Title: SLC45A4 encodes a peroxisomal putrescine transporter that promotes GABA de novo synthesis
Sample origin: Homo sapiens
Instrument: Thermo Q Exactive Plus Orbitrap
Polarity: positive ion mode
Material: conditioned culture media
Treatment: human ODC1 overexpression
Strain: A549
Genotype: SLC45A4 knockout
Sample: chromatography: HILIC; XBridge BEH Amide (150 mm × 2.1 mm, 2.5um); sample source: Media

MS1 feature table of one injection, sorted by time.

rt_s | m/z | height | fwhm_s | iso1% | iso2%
74 | 550.914 | 7.7e4 | 1 | - | -
74 | 495.842 | 6.9e4 | 3 | - | -
74 | 209.173 | 5.7e4 | 4 | - | -
74 | 574.912 | 5.6e4 | 1 | - | -
74 | 376.305 | 5.2e4 | 4 | - | -
74 | 534.358 | 5.1e4 | 3 | - | -
74 | 470.333 | 4.5e4 | 4 | - | -
74 | 446.304 | 4.0e4 | 3 | - | -
74 | 576.910 | 2.6e5 | 2 | - | -
74 | 473.328 | 2.1e5 | 4 | 51 | -
74 | 884.594 | 2.0e5 | 5 | - | -
74 | 406.280 | 1.2e5 | 11 | - | -
74 | 316.321 | 1.1e5 | 7 | - | -
74 | 289.293 | 1.1e5 | 7 | - | -
74 | 512.343 | 8.0e4 | 4 | - | -
74 | 573.911 | 6.3e4 | 2 | - | -
74 | 540.890 | 6.2e4 | 3 | - | -
74 | 117.091 | 5.7e4 | 8 | - | -
74 | 682.488 | 5.4e4 | 6 | - | -
74 | 440.359 | 5.3e4 | 4 | - | -
74 | 141.127 | 5.1e4 | 7 | - | -
74 | 600.468 | 5.0e4 | 3 | - | -
74 | 278.131 | 5.0e4 | 5 | - | -
74 | 351.212 | 4.0e4 | 3 | - | -
75 | 228.196 | 2.9e5 | 10 | 16 | -
75 | 312.362 | 1.8e5 | 5 | - | -
75 | 928.620 | 8.9e4 | 5 | 45 | -
75 | 140.143 | 6.5e4 | 6 | - | -
75 | 363.228 | 5.3e4 | 7 | - | -
75 | 169.126 | 4.7e4 | 4 | - | -
75 | 495.340 | 1.2e5 | 5 | - | -
75 | 368.425 | 9.8e4 | 7 | - | -
75 | 468.317 | 7.7e4 | 6 | - | -
75 | 490.330 | 7.2e4 | 5 | 68 | -
75 | 688.573 | 6.2e4 | 2 | - | -
75 | 874.573 | 6.0e4 | 4 | - | -
75 | 160.062 | 4.9e4 | 5 | - | -
75 | 214.180 | 4.7e4 | 5 | - | -
75 | 293.196 | 4.6e4 | 3 | - | -
75 | 517.354 | 8.4e4 | 4 | - | -
76 | 241.148 | 4.5e4 | 5 | - | -
76 | 284.331 | 2.4e5 | 5 | 23 | -
76 | 545.351 | 1.1e5 | 9 | - | -
76 | 399.178 | 4.5e4 | 7 | - | -
76 | 768.151 | 7.4e4 | 3 | - | -
76 | 162.907 | 4.6e4 | 3 | - | -
77 | 168.102 | 4.6e4 | 4 | - | -
77 | 543.361 | 6.7e4 | 3 | - | -
77 | 703.471 | 4.8e4 | 3 | - | -
77 | 259.105 | 4.6e4 | 4 | - | -
77 | 748.000 | 4.4e4 | 2 | - | -
78 | 274.274 | 1.8e5 | 5 | - | -
78 | 653.929 | 1.8e5 | 4 | - | -
78 | 689.456 | 1.2e5 | 5 | - | -
78 | 667.443 | 1.1e5 | 4 | 70 | -
78 | 609.902 | 1.0e5 | 4 | - | -
78 | 645.429 | 9.9e4 | 5 | 58 | -
78 | 565.375 | 7.1e4 | 4 | - | -
78 | 623.416 | 6.2e4 | 4 | - | -
78 | 601.404 | 4.3e4 | 2 | - | -
78 | 223.154 | 4.2e4 | 2 | - | -
78 | 631.414 | 2.1e5 | 5 | 59 | -
78 | 587.387 | 1.2e5 | 5 | 55 | -
78 | 711.469 | 1.1e5 | 4 | 63 | -
78 | 733.482 | 1.0e5 | 4 | 79 | -
78 | 676.443 | 9.7e4 | 6 | - | -
78 | 654.429 | 6.7e4 | 4 | - | -
78 | 800.023 | 5.7e4 | 2 | - | -
78 | 339.337 | 4.1e4 | 2 | - | -
78 | 755.495 | 8.7e4 | 4 | 77 | -
78 | 203.091 | 4.5e4 | 4 | - | -
79 | 238.165 | 4.2e4 | 4 | - | -
79 | 214.253 | 4.2e4 | 2 | - | -
79 | 209.173 | 4.0e4 | 3 | - | -
79 | 697.453 | 2.7e5 | 5 | 73 | -
79 | 719.466 | 2.6e5 | 5 | 35 | -
79 | 675.440 | 2.5e5 | 5 | 82 | -
79 | 653.427 | 2.3e5 | 5 | - | -
79 | 741.981 | 2.1e5 | 5 | - | -
79 | 763.492 | 2.0e5 | 6 | - | -
79 | 609.401 | 1.5e5 | 5 | - | -
79 | 300.290 | 1.1e5 | 4 | - | -
79 | 777.508 | 9.2e4 | 4 | 66 | -
79 | 632.417 | 5.8e4 | 4 | - | -
79 | 258.279 | 5.6e4 | 3 | - | -
79 | 143.118 | 4.2e4 | 2 | - | -
79 | 829.531 | 7.4e4 | 5 | 90 | -
79 | 304.285 | 6.9e4 | 4 | - | -
79 | 799.521 | 6.8e4 | 3 | - | -
79 | 689.957 | 6.8e4 | 4 | - | -
80 | 785.505 | 1.6e5 | 5 | 80 | -
80 | 244.264 | 9.8e4 | 5 | - | -
80 | 527.661 | 6.5e4 | 3 | - | -
80 | 576.911 | 2.4e5 | 2 | - | -
80 | 595.934 | 2.3e5 | 2 | - | -
80 | 524.372 | 2.2e5 | 4 | 33 | -
80 | 550.914 | 1.0e5 | 1 | - | -
80 | 242.023 | 6.1e4 | 28 | - | -
80 | 782.474 | 5.4e4 | 3 | - | -
80 | 821.535 | 4.9e4 | 3 | - | -
